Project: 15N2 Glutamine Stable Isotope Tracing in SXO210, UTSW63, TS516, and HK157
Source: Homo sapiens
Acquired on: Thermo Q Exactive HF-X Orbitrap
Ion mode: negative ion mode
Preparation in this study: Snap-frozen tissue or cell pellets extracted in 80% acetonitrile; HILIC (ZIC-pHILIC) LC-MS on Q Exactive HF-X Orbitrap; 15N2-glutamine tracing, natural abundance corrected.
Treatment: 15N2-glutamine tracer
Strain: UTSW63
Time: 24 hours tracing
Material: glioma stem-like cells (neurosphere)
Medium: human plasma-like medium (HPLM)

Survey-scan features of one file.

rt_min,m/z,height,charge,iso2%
2.43,193.015,3.9e4,-,-
2.43,92.025,3.4e4,-,-
2.45,94.964,1.5e5,-,-
2.45,73.018,6.1e4,-,-
2.45,164.049,5.0e4,-,-
2.45,174.964,4.7e4,-,-
2.45,71.014,4.6e4,-,-
2.45,165.040,3.9e4,-,-
2.45,124.040,3.3e4,-,-
2.47,185.998,4.1e4,-,-
2.47,385.113,4.1e4,-,-
2.47,163.076,4.1e4,-,-
2.47,99.045,3.9e4,-,-
2.47,393.060,3.8e4,-,-
2.47,141.013,3.7e4,-,-
2.47,178.016,3.2e4,-,-
2.49,124.973,2.1e5,-,-
2.49,87.020,1.1e5,-,-
2.49,166.015,5.6e4,-,-
2.49,202.907,4.5e4,-,-
2.49,170.910,4.1e4,-,-
2.49,180.926,3.3e4,-,-
2.51,144.975,4.9e4,-,-
2.51,371.156,4.1e4,-,-
2.51,289.011,4.1e4,-,-
2.51,181.009,4.0e4,-,-
2.51,168.993,3.9e4,-,-
2.51,94.005,3.8e4,-,-
2.51,113.061,3.5e4,-,-
2.51,316.879,3.3e4,-,-
2.53,211.965,1.5e5,-,-
2.53,108.984,5.9e4,-,-
2.53,135.986,5.5e4,-,-
2.55,241.083,7.0e4,-,-
2.55,186.933,4.4e4,-,-
2.55,134.925,3.2e4,-,-
2.57,212.078,1.7e5,-,-
2.57,94.997,1.5e5,-,-
2.57,185.057,5.5e4,-,-
2.57,223.031,4.3e4,-,-
2.57,292.917,3.7e4,-,-
2.57,752.560,3.5e4,-,-
2.57,277.059,3.3e4,-,-
2.59,110.899,5.9e4,-,-
2.59,79.957,3.8e4,-,-
2.59,222.053,3.5e4,-,-
2.61,125.024,1.6e5,-,-
2.61,110.981,4.3e4,-,-
2.61,812.545,4.1e4,-,-
2.61,152.010,3.6e4,-,-
2.61,155.037,3.4e4,-,-
2.61,450.262,3.3e4,-,-
2.61,206.046,3.3e4,-,-
2.61,91.040,3.2e4,-,-
2.63,118.969,4.3e4,-,-
2.63,133.991,3.6e4,-,-
2.63,599.320,3.5e4,-,-
2.63,113.952,3.3e4,-,-
2.67,204.913,1.5e5,-,-
2.67,223.919,3.5e4,-,-
2.69,114.936,2.9e5,-,-
2.69,184.938,1.3e5,-,-
2.69,140.986,6.1e4,-,-
2.69,139.978,5.8e4,-,-
2.69,289.011,5.0e4,-,-
2.69,261.029,4.8e4,-,-
2.69,80.012,4.0e4,-,-
2.69,114.980,3.9e4,-,-
2.69,269.043,3.6e4,-,-
2.69,89.043,3.5e4,-,-
2.71,200.912,1.1e5,-,-
2.71,192.005,4.8e4,-,-
2.71,140.970,4.0e4,-,-
2.71,135.031,3.8e4,-,-
2.71,212.874,3.7e4,-,-
2.71,159.066,3.6e4,-,-
2.73,260.879,5.2e4,-,-
2.73,202.907,4.9e4,-,-
2.73,137.035,4.2e4,-,-
2.73,157.006,3.9e4,-,-
2.73,122.967,3.5e4,-,-
2.75,185.014,6.1e4,-,-
2.75,74.962,5.4e4,-,-
2.75,187.097,4.4e4,-,-
2.75,164.049,3.8e4,-,-
2.75,240.904,3.6e4,-,-
2.75,207.945,3.3e4,-,-
2.75,168.994,3.2e4,-,-
2.77,96.977,2.7e5,-,-
2.77,139.975,6.0e4,-,-
2.77,131.071,4.9e4,-,-
2.77,124.991,4.7e4,-,-
2.77,178.016,4.2e4,-,-
2.77,156.944,3.5e4,-,-
2.77,185.998,3.3e4,-,-
2.79,124.973,2.1e5,-,-
2.79,211.964,1.8e5,-,-
2.79,148.015,1.6e5,-,-
2.79,321.027,6.6e4,-,-
2.79,159.031,5.1e4,-,-
2.79,163.971,4.8e4,-,-
2.79,158.126,3.5e4,-,-
2.81,103.921,1.2e5,-,-
2.81,270.935,8.9e4,-,-
2.81,136.970,5.0e4,-,-
2.81,236.078,4.3e4,-,-
2.81,243.016,4.1e4,-,-
2.82,105.920,3.5e5,-,-
2.82,223.030,5.5e4,-,-
2.82,130.051,3.4e4,-,-
2.84,94.925,9.5e4,-,-
2.84,129.030,7.5e4,-,-
2.84,182.988,5.8e4,-,-
2.84,107.920,5.4e4,-,-
2.84,101.923,5.2e4,-,-
2.84,133.999,5.0e4,-,-
2.84,197.958,4.5e4,-,-
2.84,102.923,4.4e4,-,-
2.84,212.039,4.4e4,-,-
2.84,180.926,3.6e4,-,-
2.84,137.029,3.5e4,-,-
2.86,135.045,4.5e4,-,-
2.86,141.048,4.3e4,-,-
2.86,177.983,3.3e4,-,-
2.88,273.076,5.2e4,-,-
2.88,124.991,5.1e4,-,-
2.88,76.957,4.0e4,-,-
2.90,160.911,8.0e4,-,-
2.90,110.940,3.5e4,-,-
2.90,99.045,3.3e4,-,-
2.90,171.031,3.3e4,-,-
2.90,393.060,3.3e4,-,-
2.92,160.015,2.1e5,-,-
2.92,354.052,1.9e5,-,-
2.92,140.986,6.3e4,-,-
2.92,260.879,5.5e4,-,-
2.92,136.969,5.0e4,-,-
2.92,138.944,3.9e4,-,-
2.94,168.066,2.3e5,-,-
2.94,211.965,1.6e5,-,-
2.94,184.938,1.4e5,-,-
2.94,215.032,8.6e4,-,-
2.94,78.967,5.2e4,-,-
2.94,222.976,4.4e4,-,-
2.94,254.874,4.1e4,-,-
2.94,384.833,3.6e4,-,-
2.96,188.939,5.0e4,-,-
2.98,210.913,1.9e5,-,-
2.98,169.029,8.2e4,-,-
2.98,185.057,6.4e4,-,-
2.98,185.082,5.8e4,-,-
2.98,223.099,5.2e4,-,-
2.98,137.029,4.4e4,-,-
2.98,185.118,4.0e4,-,-
2.98,90.010,3.6e4,-,-
2.98,131.071,3.6e4,-,-
2.98,223.020,3.3e4,-,-
2.98,161.944,3.3e4,-,-
3.00,222.015,5.2e4,-,-
3.00,156.994,3.7e4,-,-
3.00,230.916,3.5e4,-,-
3.02,92.928,1.4e5,-,-
3.02,391.005,5.2e4,-,-
3.02,76.971,5.0e4,-,-
3.02,355.044,4.9e4,-,-
3.02,261.029,4.3e4,-,-
3.02,199.026,4.2e4,-,-
3.02,373.045,3.8e4,-,-
3.02,141.013,3.7e4,-,-
3.02,118.969,3.5e4,-,-
3.02,313.078,3.4e4,-,-
3.04,115.040,6.0e5,1,-
3.04,154.947,5.3e5,-,-
3.04,152.939,1.2e5,-,-
3.04,214.145,5.8e4,-,-
3.04,155.947,5.5e4,-,-
3.04,108.983,5.2e4,-,-
3.04,144.002,5.1e4,-,-
3.04,246.890,4.9e4,-,-
3.04,150.056,4.8e4,-,-
3.04,168.050,4.8e4,-,-
3.04,142.929,4.0e4,-,-
3.04,384.986,3.5e4,-,-
3.04,113.061,3.4e4,-,-
3.06,125.025,2.3e5,-,-
3.06,157.989,1.2e5,-,-
3.06,254.961,1.1e5,-,-
3.06,168.913,8.2e4,-,-
3.06,178.963,5.9e4,-,-
3.06,367.046,3.5e4,-,-
3.08,376.033,1.4e5,-,-
3.08,161.018,4.9e4,-,-
3.08,152.986,4.8e4,-,-
3.08,155.037,4.7e4,-,-
3.08,202.037,4.3e4,-,-
3.08,248.057,3.9e4,-,-
3.08,134.036,3.6e4,-,-
3.08,178.016,3.5e4,-,-
3.08,240.904,3.4e4,-,-
3.08,174.921,3.3e4,-,-
3.10,96.977,2.8e5,-,-
3.10,375.030,8.1e4,-,-
3.10,204.970,3.7e4,-,-
3.12,172.929,1.2e5,-,-
3.12,180.024,5.9e4,-,-
3.12,235.011,3.3e4,-,-
3.14,156.005,6.5e4,-,-
3.14,240.016,5.1e4,-,-
3.14,238.900,4.3e4,-,-
3.14,110.024,3.7e4,-,-
3.16,164.984,4.2e4,-,-
3.16,212.874,4.1e4,-,-
3.16,193.015,3.7e4,-,-
3.18,124.973,2.4e5,-,-
3.18,211.963,1.9e5,-,-
3.18,127.003,8.0e4,-,-
3.18,185.998,6.9e4,-,-
3.18,135.985,6.7e4,-,-
3.18,184.963,6.1e4,-,-
3.18,101.042,5.6e4,-,-
3.18,163.971,4.9e4,-,-
3.18,135.915,4.8e4,-,-
3.18,180.926,4.1e4,-,-
3.18,131.071,4.0e4,-,-
3.18,92.025,3.8e4,-,-
3.18,156.944,3.7e4,-,-
3.18,183.102,3.6e4,-,-
3.18,253.217,3.4e4,-,-
3.19,244.905,5.5e4,-,-
3.19,88.048,5.4e4,-,-
3.19,110.940,4.9e4,-,-
3.19,314.927,4.5e4,-,-
3.19,222.053,3.9e4,-,-
3.19,114.980,3.7e4,-,-
3.19,143.021,3.5e4,-,-
3.19,367.033,3.3e4,-,-
3.21,125.024,2.1e5,-,-
3.21,214.939,1.1e5,-,-
3.21,143.991,5.0e4,-,-
3.21,198.014,4.3e4,-,-
3.21,197.958,4.3e4,-,-
3.23,176.983,6.1e5,-,-
3.23,138.987,2.7e5,-,-
3.23,116.962,5.7e4,-,-
3.23,115.015,5.4e4,-,-
3.23,141.020,4.9e4,-,-
3.23,752.560,3.7e4,-,-
3.23,117.955,3.4e4,-,-
3.25,232.924,2.6e5,-,-
3.25,178.067,1.9e5,-,-
3.25,220.944,6.1e4,-,-
3.25,192.903,5.9e4,-,-
3.25,377.037,3.8e4,-,-
3.25,332.173,3.2e4,-,-
3.27,196.064,2.6e5,-,-
3.27,160.015,2.1e5,-,-
3.27,367.052,1.9e5,-,-
3.27,156.955,1.1e5,-,-
3.27,224.858,9.4e4,-,-
3.27,305.215,4.4e4,-,-
3.27,298.156,4.4e4,-,-
3.27,177.983,4.3e4,-,-
3.27,152.994,4.0e4,-,-
3.27,266.151,3.9e4,-,-
3.27,137.035,3.2e4,-,-
3.29,124.974,2.0e5,-,-
3.29,212.015,1.8e5,-,-
3.29,94.964,1.5e5,-,-
3.29,211.965,1.4e5,-,-
3.29,236.105,6.3e4,-,-
3.29,270.880,5.9e4,-,-
3.29,174.964,5.8e4,-,-
3.29,167.057,5.5e4,-,-
3.29,76.971,4.8e4,-,-
3.29,292.917,4.1e4,-,-
3.29,243.016,4.0e4,-,-
3.29,163.971,3.9e4,-,-
3.29,111.937,3.8e4,-,-
3.29,165.040,3.8e4,-,-
3.29,269.212,3.3e4,-,-
3.31,192.957,2.7e5,-,-
3.31,198.954,1.2e5,-,-
3.31,245.021,6.2e4,-,-
3.31,135.986,5.5e4,-,-
3.31,213.186,5.5e4,-,-
3.31,145.050,4.7e4,-,-
3.31,140.986,4.5e4,-,-
3.31,142.004,4.1e4,-,-
3.31,207.012,3.6e4,-,-
3.31,154.965,3.5e4,-,-
3.31,308.186,3.5e4,-,-
3.31,248.057,3.4e4,-,-
3.33,169.030,9.0e4,-,-
3.33,94.979,6.9e4,-,-
3.33,157.006,5.2e4,-,-
3.33,233.041,4.9e4,-,-
3.33,71.014,4.6e4,-,-
3.33,137.012,4.3e4,-,-
3.33,236.078,4.2e4,-,-
3.33,151.040,4.0e4,-,-
3.33,385.113,3.9e4,-,-
3.33,140.970,3.5e4,-,-
3.35,212.015,1.2e5,-,-
3.35,231.974,1.1e5,-,-
3.35,198.965,6.1e4,-,-
3.35,183.013,5.5e4,-,-
3.35,150.002,4.7e4,-,-
3.35,170.910,4.0e4,-,-
3.35,223.919,3.9e4,-,-
3.35,164.978,3.8e4,-,-
3.35,742.539,3.7e4,-,-
3.35,144.002,3.5e4,-,-
3.37,173.957,2.3e5,-,-
3.37,246.057,7.4e4,-,-
3.37,185.057,6.0e4,-,-
3.37,173.515,5.9e4,-,-
3.37,233.924,4.6e4,-,-
3.37,330.901,4.2e4,-,-
3.37,117.055,4.0e4,-,-
3.37,144.975,3.7e4,-,-
3.37,110.024,3.5e4,-,-
3.37,221.154,3.4e4,-,-
3.37,273.036,3.3e4,-,-
3.39,265.147,2.5e5,-,-
3.39,136.943,2.2e5,-,-
3.39,195.042,2.2e5,-,-
3.39,94.998,2.0e5,-,-
3.39,293.175,1.9e5,-,-
3.39,168.999,1.0e5,-,-
3.39,125.996,8.9e4,-,-
3.39,134.996,8.0e4,-,-
3.39,166.016,7.3e4,-,-
3.39,150.947,6.8e4,-,-
3.39,130.957,6.3e4,-,-
3.39,150.988,5.8e4,-,-
3.39,360.239,4.9e4,-,-
3.39,141.937,4.6e4,-,-
3.39,155.037,4.5e4,-,-
3.39,137.029,4.4e4,-,-
3.39,113.952,4.1e4,-,-
3.39,94.985,3.8e4,-,-
3.39,107.996,3.8e4,-,-
3.41,327.180,9.2e4,-,-
3.41,73.041,7.0e4,-,-
3.41,309.170,6.8e4,-,-
3.41,371.059,6.5e4,-,-
3.41,77.969,6.3e4,-,-
3.41,225.007,5.7e4,-,-
3.41,254.906,5.6e4,-,-
3.41,186.933,5.4e4,-,-
3.41,241.885,4.6e4,-,-
3.41,79.957,4.3e4,-,-
3.43,124.991,1.0e5,-,-
3.43,292.891,9.2e4,-,-
3.43,223.099,5.5e4,-,-
3.43,154.936,5.4e4,-,-
3.43,261.134,5.4e4,-,-
3.43,160.969,4.8e4,-,-
3.43,172.098,3.8e4,-,-
3.43,212.874,3.8e4,-,-
3.43,164.984,3.6e4,-,-
3.43,151.010,3.6e4,-,-
3.43,203.021,3.5e4,-,-
3.45,212.016,1.6e5,-,-
3.45,194.940,1.3e5,-,-
3.45,109.025,7.1e4,-,-
3.45,196.900,6.3e4,-,-
3.45,125.006,4.4e4,-,-
3.45,310.902,4.4e4,-,-
3.45,132.946,4.0e4,-,-
3.45,143.991,3.8e4,-,-
3.45,141.013,3.5e4,-,-
3.45,252.035,3.3e4,-,-
3.47,134.973,3.4e5,-,-
3.47,160.015,1.6e5,-,-
3.47,171.066,9.4e4,-,-
3.47,108.902,8.2e4,-,-
3.47,190.895,5.4e4,-,-
3.47,84.009,4.1e4,-,-
3.47,76.982,3.9e4,-,-
3.47,125.007,3.6e4,-,-
3.47,173.000,3.3e4,-,-
3.49,160.512,6.1e4,-,-
3.49,101.079,5.2e4,-,-
3.49,194.020,4.2e4,-,-
3.49,271.105,4.0e4,-,-
3.51,212.027,1.0e5,-,-
3.51,248.581,8.9e4,-,-
3.51,74.025,3.9e4,-,-
3.51,269.212,3.5e4,-,-
3.53,161.994,5.2e4,-,-
3.53,255.087,4.8e4,-,-
3.55,142.929,4.2e4,-,-
3.59,162.077,1.8e5,-,-
3.59,233.041,3.8e4,-,-
3.59,185.998,3.4e4,-,-
3.59,789.548,3.2e4,-,-
3.60,209.977,9.0e4,-,-
3.60,161.018,3.6e4,-,-
3.62,119.947,3.6e5,-,-
